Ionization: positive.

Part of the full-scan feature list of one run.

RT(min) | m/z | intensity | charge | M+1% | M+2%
0.10 | 130.011 | 1.6e1 | - | - | -
0.11 | 117.943 | 2.0e1 | - | - | -
0.13 | 139.966 | 1.5e1 | - | - | -
0.15 | 186.953 | 1.8e1 | - | - | -
0.18 | 145.937 | 2.7e1 | - | - | -
0.21 | 130.971 | 4.7e1 | - | - | -
0.25 | 163.940 | 1.3e1 | - | - | -
0.25 | 158.007 | 2.2e1 | - | - | -
0.26 | 145.933 | 2.2e1 | - | - | -
0.28 | 118.946 | 1.5e1 | - | - | -
0.30 | 139.973 | 2.2e1 | - | - | -
0.31 | 117.941 | 2.5e1 | - | - | -
0.31 | 114.973 | 1.5e1 | - | - | -
0.32 | 143.960 | 2.6e1 | - | - | -
0.36 | 158.002 | 1.8e1 | - | - | -
0.41 | 130.973 | 4.6e1 | - | - | -
0.45 | 135.948 | 1.3e1 | - | - | -
0.46 | 113.970 | 5.3e1 | - | - | -
0.46 | 143.963 | 2.8e1 | - | - | -
0.48 | 142.963 | 1.7e1 | - | - | -
0.48 | 139.967 | 1.6e1 | - | - | -
0.51 | 186.958 | 2.5e1 | - | - | -
0.52 | 128.957 | 3.7e1 | - | - | -
0.54 | 130.013 | 1.4e1 | - | - | -
0.56 | 113.967 | 5.1e1 | - | - | -
0.57 | 143.966 | 2.2e1 | - | - | -
0.57 | 107.957 | 1.5e1 | - | - | -
0.59 | 158.002 | 2.1e1 | - | - | -
0.63 | 128.957 | 2.8e1 | - | - | -
0.65 | 145.937 | 2.8e1 | - | - | -
0.65 | 117.939 | 2.1e1 | - | - | -
0.70 | 298.933 | 4.6e1 | - | - | -
0.70 | 130.025 | 3.8e1 | - | - | -
0.70 | 105.011 | 3.8e1 | - | - | -
0.70 | 698.818 | 3.4e1 | - | - | -
0.70 | 272.938 | 3.0e1 | - | - | -
0.70 | 110.551 | 2.0e1 | - | - | -
0.70 | 608.810 | 1.8e1 | - | - | -
0.70 | 302.887 | 1.6e1 | - | - | -
0.70 | 800.737 | 1.5e1 | - | - | -
0.71 | 411.899 | 7.3e1 | - | - | -
0.71 | 756.780 | 7.1e1 | - | - | -
0.71 | 100.030 | 6.7e1 | - | - | -
0.71 | 496.881 | 6.6e1 | - | - | -
0.71 | 754.802 | 6.3e1 | - | - | -
0.71 | 615.829 | 6.1e1 | - | - | -
0.71 | 582.851 | 5.2e1 | - | - | -
0.71 | 123.046 | 4.9e1 | - | - | -
0.71 | 453.865 | 4.4e1 | - | - | -
0.71 | 728.797 | 4.2e1 | - | - | -
0.71 | 783.770 | 4.1e1 | - | - | -
0.71 | 110.321 | 3.9e1 | - | - | -
0.71 | 867.773 | 3.0e1 | - | - | -
0.71 | 941.705 | 2.2e1 | - | - | -
0.71 | 156.021 | 2.1e1 | - | - | -
0.71 | 943.715 | 2.0e1 | - | - | -
0.72 | 450.878 | 7.6e1 | - | - | -
0.72 | 215.911 | 6.6e1 | - | - | -
0.72 | 557.824 | 5.9e1 | - | - | -
0.72 | 871.738 | 5.7e1 | - | - | -
0.72 | 301.888 | 4.9e1 | - | - | -
0.72 | 899.729 | 4.6e1 | - | - | -
0.72 | 752.799 | 4.4e1 | - | - | -
0.72 | 152.040 | 4.1e1 | - | - | -
0.72 | 115.995 | 3.6e1 | - | - | -
0.72 | 265.923 | 3.1e1 | - | - | -
0.72 | 110.684 | 3.0e1 | - | - | -
0.72 | 617.804 | 2.6e1 | - | - | -
0.72 | 368.856 | 2.3e1 | - | - | -
0.72 | 228.958 | 2.0e1 | - | - | -
0.72 | 730.786 | 2.0e1 | - | - | -
0.72 | 856.261 | 1.6e1 | - | - | -
0.72 | 886.230 | 1.6e1 | - | - | -
0.73 | 584.864 | 5.8e1 | - | - | -
0.73 | 416.850 | 5.7e1 | - | - | -
0.73 | 481.829 | 5.4e1 | - | - | -
0.73 | 869.745 | 5.1e1 | - | - | -
0.73 | 244.867 | 4.9e1 | - | - | -
0.73 | 443.857 | 4.2e1 | - | - | -
0.73 | 482.831 | 3.8e1 | - | - | -
0.73 | 470.886 | 3.0e1 | - | - | -
0.73 | 637.774 | 2.0e1 | - | - | -
0.73 | 110.267 | 1.8e1 | - | - | -
0.74 | 133.002 | 3.4e1 | - | - | -
0.74 | 537.854 | 2.1e1 | - | - | -
0.74 | 955.736 | 2.1e1 | - | - | -
0.74 | 151.957 | 1.5e1 | - | - | -
0.79 | 1180.295 | 5.9e1 | - | - | -
0.83 | 187.030 | 6.3e1 | - | - | -
0.85 | 348.759 | 7.0e1 | - | - | -
0.85 | 131.056 | 6.4e1 | - | - | -
0.85 | 305.125 | 6.6e1 | - | - | -
0.85 | 120.069 | 5.7e1 | - | - | -
0.86 | 177.062 | 7.6e1 | - | - | -
0.86 | 149.066 | 7.3e1 | - | - | -
0.87 | 203.051 | 6.3e1 | - | - | -
0.87 | 300.047 | 4.5e1 | - | - | -
0.89 | 159.052 | 5.9e1 | - | - | -
0.90 | 513.086 | 4.2e1 | - | - | -
0.91 | 117.078 | 6.1e1 | - | - | -
